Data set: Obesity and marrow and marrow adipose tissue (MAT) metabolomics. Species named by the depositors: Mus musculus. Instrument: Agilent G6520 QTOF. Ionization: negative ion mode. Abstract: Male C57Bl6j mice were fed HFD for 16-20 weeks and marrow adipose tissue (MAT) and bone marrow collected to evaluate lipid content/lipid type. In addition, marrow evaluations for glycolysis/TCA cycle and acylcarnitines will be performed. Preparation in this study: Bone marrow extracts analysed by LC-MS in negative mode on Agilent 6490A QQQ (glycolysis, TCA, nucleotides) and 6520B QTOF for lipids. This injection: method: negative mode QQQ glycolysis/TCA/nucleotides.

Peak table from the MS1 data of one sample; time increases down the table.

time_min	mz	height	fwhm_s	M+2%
32.86	356.994	4.8e2	11	-
32.86	442.868	4.2e2	39	-
32.86	313.907	4.2e2	10	-
32.86	241.220	4.1e2	12	-
32.88	173.958	5.7e2	55	-
32.90	365.892	5.9e2	13	-
32.90	327.015	4.5e2	8	-
32.93	194.909	7.2e2	8	-
32.93	330.980	4.3e2	7	-
32.93	265.150	3.7e2	16	-
32.95	253.022	3.6e2	10	-
32.96	338.898	4.1e2	11	-
32.96	472.253	3.9e2	12	-
32.98	503.271	6.5e2	19	-
32.98	274.053	5.4e2	26	-
33.00	311.170	8.0e2	49	-
33.01	489.278	6.2e2	35	-
33.01	337.896	5.0e2	8	-
33.03	346.880	8.0e2	10	-
33.03	285.100	3.0e2	7	-
33.05	116.072	6.5e2	21	-
33.05	501.263	4.6e2	11	-
33.06	421.229	6.5e2	44	-
33.06	289.912	6.2e2	13	-
33.06	502.256	4.4e2	10	-
33.06	130.994	3.9e2	18	-
33.08	198.956	4.4e2	8	-
33.08	313.911	4.0e2	11	-
33.10	279.233	7.4e2	13	-
33.10	293.894	5.0e2	10	-
33.10	486.259	4.1e2	8	-
33.13	309.103	4.2e2	9	-
33.13	515.287	3.7e2	14	-
33.13	513.293	3.6e2	35	-
33.15	290.909	6.3e2	29	-
33.15	365.891	5.9e2	23	-
33.15	257.928	5.3e2	16	-
33.15	380.981	4.3e2	18	-
33.16	270.900	7.4e2	49	-
33.18	585.345	4.7e2	20	-
33.18	444.243	4.3e2	12	-
33.18	241.216	3.3e2	8	-
33.20	194.907	7.5e2	45	-
33.20	327.022	6.5e2	6	-
33.20	346.874	4.8e2	7	-
33.25	380.976	4.3e2	10	-
33.26	472.244	4.2e2	10	-
33.28	176.046	6.6e2	58	-
33.28	330.925	6.1e2	26	-
33.28	199.805	5.9e2	35	-
33.31	293.182	3.1e2	6	-
33.33	461.268	7.0e2	16	-
33.35	314.910	4.9e2	7	-
33.36	279.236	6.1e2	17	-
33.36	339.034	5.9e2	16	-
33.36	442.870	4.2e2	20	-
33.38	227.201	5.3e2	22	-
33.39	470.260	5.5e2	22	-
33.39	119.031	4.5e2	14	-
33.41	515.282	3.9e2	11	-
33.41	367.886	3.0e2	8	-
33.44	503.274	5.4e2	6	-
33.44	259.926	4.4e2	8	-
33.46	274.056	5.6e2	18	-
33.48	325.184	4.9e2	10	-
33.49	253.218	6.8e2	35	-
33.49	325.189	5.3e2	29	-
33.51	365.895	4.8e2	8	-
33.51	486.260	3.0e2	8	-
33.53	311.908	7.7e2	22	-
33.53	309.103	4.0e2	21	-
33.54	337.899	3.7e2	11	-
33.56	294.891	4.8e2	28	-
33.58	327.017	7.3e2	34	-
33.59	269.248	4.0e2	12	-
33.61	314.904	4.7e2	10	-
33.61	130.994	3.1e2	7	-
33.63	489.279	5.3e2	29	-
33.64	136.891	5.1e2	37	-
33.64	515.280	4.6e2	14	-
33.64	174.954	4.3e2	12	-
33.66	345.091	5.2e2	19	-
33.66	171.139	4.5e2	12	-
33.66	442.867	3.1e2	10	-
33.68	180.988	3.0e2	10	-
33.69	174.958	5.5e2	8	-
33.73	339.034	7.2e2	15	-
33.73	311.170	6.3e2	33	-
33.73	311.905	5.5e2	17	-
33.74	249.111	8.2e2	10	-
33.76	352.860	5.9e2	52	-
33.76	198.955	5.3e2	12	-
33.76	470.258	5.0e2	49	-
33.76	412.826	3.6e2	10	-
33.78	272.887	8.2e2	21	-
33.79	293.892	6.3e2	63	-
33.79	253.020	4.3e2	10	-
33.79	111.002	3.5e2	16	-
33.81	289.910	5.0e2	12	-
33.81	285.101	3.1e2	14	-
33.81	444.241	3.1e2	4	-
33.84	314.903	4.1e2	7	-
33.86	119.034	6.2e2	15	-
33.86	130.993	4.0e2	12	-
33.88	371.870	3.4e2	8	-
33.88	291.092	2.9e2	14	-
33.89	164.837	7.2e2	18	-
33.89	330.980	4.5e2	11	-
33.91	209.935	7.3e2	106	-
33.91	270.900	6.4e2	49	-
33.91	119.030	5.2e2	7	-
33.91	259.923	3.2e2	9	-
33.93	257.934	5.1e2	23	-
33.93	486.255	4.2e2	20	-
33.96	327.020	7.0e2	12	-
33.96	171.139	3.5e2	11	-
33.98	330.922	8.0e2	25	-
33.98	199.805	6.0e2	16	-
33.98	274.053	4.4e2	34	-
33.99	153.869	3.8e2	9	-
34.02	294.890	4.4e2	18	-
34.02	208.074	3.9e2	17	-
34.04	337.901	3.8e2	34	-
34.06	345.093	7.4e2	6	-
34.06	136.892	6.5e2	19	-
34.07	249.114	8.5e2	16	-
34.09	198.955	5.6e2	26	-
34.09	442.866	4.9e2	9	-
34.11	253.218	4.9e2	18	-
34.11	173.959	4.6e2	26	-
34.11	501.265	4.5e2	24	-
34.12	503.276	6.2e2	50	-
34.14	209.935	6.4e2	39	-
34.14	335.902	3.9e2	20	-
34.14	388.138	3.1e2	7	-
34.17	339.038	6.3e2	35	-
34.21	327.016	8.1e2	8	-
34.22	332.922	3.1e2	4	-
34.22	341.031	3.1e2	7	-
34.24	248.050	3.8e2	8	-
34.24	402.999	3.6e2	8	-
34.26	209.066	4.0e2	11	-
34.27	311.172	6.0e2	26	-
34.27	489.275	5.5e2	24	-
34.27	314.906	4.4e2	23	-
34.29	396.866	6.7e2	28	-
34.29	130.993	3.4e2	7	-
34.31	199.807	4.9e2	12	-
34.32	279.235	7.3e2	50	-
34.36	289.912	6.1e2	31	-
34.36	585.345	4.0e2	17	-
34.39	329.098	4.6e2	9	-
34.41	261.058	7.1e2	55	-
34.41	489.282	4.9e2	13	-
34.42	330.921	6.7e2	17	-
34.42	198.954	5.0e2	8	-
34.42	488.279	3.7e2	5	-
34.44	442.867	3.9e2	41	-
34.47	325.185	5.3e2	40	-
34.47	241.217	4.8e2	23	-
34.47	335.904	4.3e2	10	-
34.49	171.138	4.4e2	19	-
34.51	470.253	4.9e2	31	-
34.51	130.994	3.6e2	5	-
34.52	263.055	3.5e2	17	-
34.52	269.247	3.2e2	10	-
34.54	176.046	7.3e2	15	-
34.54	489.275	6.0e2	15	-
34.54	119.032	5.6e2	39	-
34.54	248.044	4.6e2	19	-
34.56	345.095	6.5e2	8	-
34.56	314.907	3.8e2	17	-
34.56	515.283	3.8e2	11	-
34.57	329.091	5.4e2	15	-
34.57	265.149	4.1e2	40	-
34.57	348.874	4.1e2	11	-
34.57	59.014	3.4e2	9	-
34.59	330.976	4.4e2	13	-
34.62	136.891	3.4e2	7	-
34.64	330.919	7.2e2	12	-
34.64	253.219	6.0e2	34	-
34.64	313.908	3.8e2	9	-
34.69	198.954	7.3e2	11	-
34.70	116.073	5.8e2	10	-
34.70	208.071	5.0e2	4	-
34.72	290.907	5.8e2	64	-
34.75	209.932	6.0e2	9	-
34.77	269.252	4.5e2	9	-
34.77	339.201	4.2e2	11	-
34.80	199.805	7.2e2	41	-
34.80	198.957	3.8e2	10	-
34.85	248.047	6.9e2	19	-
34.85	274.053	5.4e2	50	-
34.87	261.057	5.4e2	12	-
34.90	380.976	5.8e2	25	-
34.90	291.092	3.6e2	8	-
34.92	341.031	3.8e2	13	-
